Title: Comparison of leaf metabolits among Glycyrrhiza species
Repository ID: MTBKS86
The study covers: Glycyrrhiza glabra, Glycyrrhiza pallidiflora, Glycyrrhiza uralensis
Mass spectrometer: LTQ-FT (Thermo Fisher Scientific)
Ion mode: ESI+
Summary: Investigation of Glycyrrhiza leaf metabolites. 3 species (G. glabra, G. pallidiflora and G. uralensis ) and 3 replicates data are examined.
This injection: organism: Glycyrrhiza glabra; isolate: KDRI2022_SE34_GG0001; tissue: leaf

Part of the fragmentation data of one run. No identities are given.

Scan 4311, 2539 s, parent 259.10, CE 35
m/e & height \\
105.07 & 999 \\
127.04 & 259 \\
133.06 & 636 \\
241.19 & 41 \\

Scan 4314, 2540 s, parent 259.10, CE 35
m/e & height \\
105.07 & 999 \\
127.07 & 238 \\
132.96 & 588 \\
241.12 & 47 \\

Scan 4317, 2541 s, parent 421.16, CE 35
m/e & height \\
361.17 & 999 \\

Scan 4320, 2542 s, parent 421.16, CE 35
m/e & height \\
361.15 & 999 \\

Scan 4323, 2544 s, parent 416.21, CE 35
m/e & height \\
339.13 & 999 \\
398.22 & 54 \\
398.86 & 472 \\

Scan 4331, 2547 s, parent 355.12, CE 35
m/e & height \\
299.10 & 999 \\

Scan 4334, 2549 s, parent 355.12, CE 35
m/e & height \\
299.11 & 999 \\

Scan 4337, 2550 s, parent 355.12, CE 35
m/e & height \\
299.11 & 999 \\

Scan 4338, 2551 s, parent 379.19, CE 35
m/e & height \\
189.11 & 148 \\
203.14 & 333 \\
305.16 & 130 \\
311.04 & 101 \\
323.14 & 999 \\
361.19 & 112 \\

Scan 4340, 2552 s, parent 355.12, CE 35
m/e & height \\
299.07 & 999 \\

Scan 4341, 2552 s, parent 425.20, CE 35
m/e & height \\
369.12 & 95 \\
407.15 & 999 \\

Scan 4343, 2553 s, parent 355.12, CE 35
m/e & height \\
299.07 & 999 \\

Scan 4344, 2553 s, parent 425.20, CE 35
m/e & height \\
369.22 & 81 \\
407.16 & 999 \\

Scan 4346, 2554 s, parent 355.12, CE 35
m/e & height \\
299.09 & 999 \\

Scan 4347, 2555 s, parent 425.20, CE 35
m/e & height \\
369.16 & 74 \\
407.19 & 999 \\

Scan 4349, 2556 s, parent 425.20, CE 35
m/e & height \\
369.15 & 76 \\
407.17 & 999 \\

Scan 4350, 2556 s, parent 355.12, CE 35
m/e & height \\
299.09 & 999 \\

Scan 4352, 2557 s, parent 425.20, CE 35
m/e & height \\
369.15 & 89 \\
407.15 & 999 \\

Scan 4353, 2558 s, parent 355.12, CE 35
m/e & height \\
299.10 & 999 \\

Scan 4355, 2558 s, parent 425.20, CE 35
m/e & height \\
369.15 & 76 \\
407.17 & 999 \\

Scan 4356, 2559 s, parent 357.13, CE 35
m/e & height \\
179.05 & 999 \\
231.11 & 47 \\
283.08 & 91 \\
301.19 & 123 \\
339.13 & 48 \\

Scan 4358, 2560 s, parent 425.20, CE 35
m/e & height \\
369.20 & 94 \\
407.15 & 999 \\

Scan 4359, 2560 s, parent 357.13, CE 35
m/e & height \\
179.06 & 999 \\
231.18 & 51 \\
283.16 & 99 \\
301.08 & 123 \\
339.20 & 54 \\

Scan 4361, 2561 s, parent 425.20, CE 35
m/e & height \\
369.14 & 86 \\
407.19 & 999 \\

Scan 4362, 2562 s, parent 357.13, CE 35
m/e & height \\
179.07 & 999 \\
231.19 & 48 \\
283.10 & 96 \\
301.14 & 118 \\
339.09 & 55 \\

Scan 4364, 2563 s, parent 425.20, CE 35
m/e & height \\
369.21 & 112 \\
407.18 & 999 \\

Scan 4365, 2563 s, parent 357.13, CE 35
m/e & height \\
179.06 & 999 \\
231.12 & 54 \\
283.11 & 101 \\
301.08 & 119 \\
339.20 & 54 \\

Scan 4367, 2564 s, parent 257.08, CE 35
m/e & height \\
103.13 & 45 \\
131.06 & 849 \\
153.03 & 999 \\
173.07 & 244 \\
179.12 & 108 \\
215.08 & 208 \\

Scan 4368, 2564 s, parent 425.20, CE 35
m/e & height \\
221.09 & 47 \\
369.10 & 290 \\
407.19 & 999 \\

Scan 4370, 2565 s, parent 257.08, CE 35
m/e & height \\
103.14 & 45 \\
131.07 & 824 \\
151.09 & 47 \\
153.05 & 999 \\
173.05 & 259 \\
179.05 & 95 \\
215.13 & 195 \\

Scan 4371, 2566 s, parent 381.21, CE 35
m/e & height \\
297.24 & 45 \\
307.16 & 999 \\
325.07 & 578 \\
363.19 & 55 \\

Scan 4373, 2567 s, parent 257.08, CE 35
m/e & height \\
103.13 & 56 \\
131.08 & 809 \\
151.14 & 42 \\
153.02 & 999 \\
173.03 & 228 \\
179.01 & 79 \\
215.09 & 169 \\

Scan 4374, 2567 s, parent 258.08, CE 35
m/e & height \\
103.09 & 49 \\
104.09 & 45 \\
131.10 & 604 \\
132.10 & 926 \\
148.19 & 47 \\
151.06 & 42 \\
152.26 & 60 \\
153.07 & 999 \\
154.06 & 871 \\
173.09 & 132 \\
174.13 & 322 \\
179.06 & 60 \\
180.07 & 103 \\
215.02 & 47 \\
216.09 & 310 \\
240.05 & 52 \\

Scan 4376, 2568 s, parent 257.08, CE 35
m/e & height \\
103.14 & 50 \\
131.07 & 796 \\
151.13 & 42 \\
153.03 & 999 \\
173.03 & 237 \\
179.11 & 79 \\
215.08 & 177 \\

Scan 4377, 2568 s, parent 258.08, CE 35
m/e & height \\
103.08 & 50 \\
104.17 & 44 \\
131.09 & 606 \\
132.08 & 845 \\
148.18 & 44 \\
153.00 & 999 \\
154.06 & 831 \\
173.01 & 110 \\
174.04 & 318 \\
179.05 & 56 \\
180.04 & 75 \\
215.21 & 60 \\
216.10 & 267 \\
240.01 & 42 \\

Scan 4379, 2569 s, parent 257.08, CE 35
m/e & height \\
103.09 & 45 \\
131.05 & 772 \\
151.05 & 41 \\
153.05 & 999 \\
173.04 & 242 \\
179.15 & 87 \\
215.17 & 167 \\

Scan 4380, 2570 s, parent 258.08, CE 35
m/e & height \\
103.08 & 48 \\
104.11 & 54 \\
131.09 & 683 \\
132.08 & 878 \\
148.21 & 50 \\
151.11 & 52 \\
152.28 & 76 \\
153.05 & 999 \\
154.05 & 925 \\
173.04 & 134 \\
174.14 & 383 \\
179.05 & 58 \\
180.07 & 97 \\
215.14 & 74 \\
216.14 & 290 \\
230.21 & 41 \\
240.09 & 50 \\

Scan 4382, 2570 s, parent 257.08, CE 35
m/e & height \\
103.17 & 47 \\
131.08 & 839 \\
153.03 & 999 \\
173.06 & 258 \\
179.02 & 92 \\
215.14 & 188 \\

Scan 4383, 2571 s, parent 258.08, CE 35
m/e & height \\
103.13 & 53 \\
104.19 & 54 \\
131.09 & 646 \\
132.07 & 909 \\
148.08 & 58 \\
152.25 & 69 \\
153.06 & 999 \\
154.12 & 990 \\
173.07 & 145 \\
174.04 & 371 \\
179.02 & 73 \\
180.12 & 96 \\
215.11 & 60 \\
216.05 & 379 \\
240.15 & 56 \\

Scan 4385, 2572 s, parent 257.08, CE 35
m/e & height \\
103.05 & 57 \\
131.07 & 815 \\
153.04 & 999 \\
173.07 & 258 \\
179.05 & 87 \\
215.14 & 197 \\

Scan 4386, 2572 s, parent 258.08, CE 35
m/e & height \\
103.10 & 45 \\
104.14 & 50 \\
131.09 & 613 \\
132.09 & 942 \\
148.15 & 49 \\
152.21 & 61 \\
153.08 & 999 \\
154.07 & 888 \\
173.02 & 130 \\
174.05 & 343 \\
179.06 & 74 \\
180.08 & 86 \\
215.08 & 48 \\
216.17 & 337 \\
240.17 & 45 \\

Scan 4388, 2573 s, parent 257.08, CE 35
m/e & height \\
103.12 & 40 \\
131.04 & 813 \\
151.15 & 44 \\
153.06 & 999 \\
173.02 & 243 \\
179.06 & 83 \\
215.17 & 194 \\

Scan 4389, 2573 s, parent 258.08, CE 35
m/e & height \\
103.09 & 44 \\
104.14 & 54 \\
131.07 & 646 \\
132.07 & 899 \\
152.24 & 66 \\
153.04 & 999 \\
154.06 & 852 \\
173.03 & 143 \\
174.15 & 321 \\
179.07 & 69 \\
180.12 & 93 \\
215.10 & 64 \\
216.08 & 294 \\
240.14 & 46 \\

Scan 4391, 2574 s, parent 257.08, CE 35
m/e & height \\
103.04 & 52 \\
131.07 & 809 \\
151.12 & 43 \\
153.02 & 999 \\
173.06 & 253 \\
179.14 & 90 \\
215.15 & 180 \\

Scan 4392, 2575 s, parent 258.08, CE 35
m/e & height \\
103.04 & 43 \\
104.10 & 49 \\
131.07 & 599 \\
132.15 & 864 \\
148.22 & 47 \\
152.03 & 54 \\
153.04 & 999 \\
154.04 & 840 \\
173.08 & 125 \\
174.07 & 347 \\
179.00 & 65 \\
180.04 & 112 \\
215.06 & 50 \\
216.18 & 286 \\
240.09 & 52 \\

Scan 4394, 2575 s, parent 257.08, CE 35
m/e & height \\
103.11 & 56 \\
131.12 & 734 \\
151.09 & 41 \\
153.03 & 999 \\
173.11 & 239 \\
179.14 & 84 \\
215.12 & 173 \\

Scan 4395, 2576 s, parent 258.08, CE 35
m/e & height \\
103.07 & 49 \\
104.08 & 47 \\
131.10 & 606 \\
132.11 & 948 \\
148.16 & 42 \\
152.01 & 41 \\
153.03 & 999 \\
154.00 & 889 \\
173.05 & 119 \\
174.08 & 334 \\
179.03 & 70 \\
180.09 & 104 \\
215.15 & 55 \\
216.05 & 284 \\
240.09 & 45 \\

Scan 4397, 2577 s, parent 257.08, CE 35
m/e & height \\
103.11 & 48 \\
131.14 & 809 \\
147.17 & 42 \\
151.11 & 43 \\
152.99 & 999 \\
173.02 & 270 \\
179.02 & 92 \\
215.09 & 192 \\

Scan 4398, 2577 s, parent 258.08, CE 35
m/e & height \\
103.19 & 45 \\
131.07 & 591 \\
132.07 & 821 \\
148.16 & 42 \\
151.11 & 42 \\
152.99 & 999 \\
154.03 & 849 \\
173.09 & 144 \\
174.12 & 303 \\
179.04 & 81 \\
180.02 & 91 \\
215.05 & 46 \\
216.16 & 300 \\

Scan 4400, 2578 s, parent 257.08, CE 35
m/e & height \\
103.11 & 56 \\
131.07 & 783 \\
151.13 & 43 \\
153.02 & 999 \\
173.06 & 241 \\
179.04 & 96 \\
215.09 & 208 \\

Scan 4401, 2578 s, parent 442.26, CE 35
m/e & height \\
351.14 & 475 \\
407.10 & 999 \\

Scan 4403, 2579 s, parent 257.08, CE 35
m/e & height \\
103.06 & 51 \\
131.07 & 799 \\
151.12 & 46 \\
153.01 & 999 \\
173.11 & 266 \\
179.04 & 85 \\
215.06 & 193 \\

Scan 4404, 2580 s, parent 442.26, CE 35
m/e & height \\
351.11 & 471 \\
407.09 & 999 \\

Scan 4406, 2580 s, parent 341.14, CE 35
m/e & height \\
165.10 & 85 \\
221.17 & 43 \\
285.08 & 999 \\

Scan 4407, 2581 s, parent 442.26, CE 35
m/e & height \\
351.10 & 461 \\
407.11 & 999 \\

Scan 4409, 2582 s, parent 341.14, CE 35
m/e & height \\
165.05 & 69 \\
221.10 & 41 \\
285.10 & 999 \\

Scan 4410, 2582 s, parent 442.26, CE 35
m/e & height \\
351.11 & 480 \\
407.10 & 999 \\

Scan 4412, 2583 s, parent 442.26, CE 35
m/e & height \\
351.13 & 473 \\
407.07 & 999 \\

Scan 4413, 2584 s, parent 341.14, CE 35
m/e & height \\
165.09 & 73 \\
221.15 & 47 \\
285.10 & 999 \\

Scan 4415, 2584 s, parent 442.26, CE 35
m/e & height \\
351.12 & 477 \\
407.07 & 999 \\
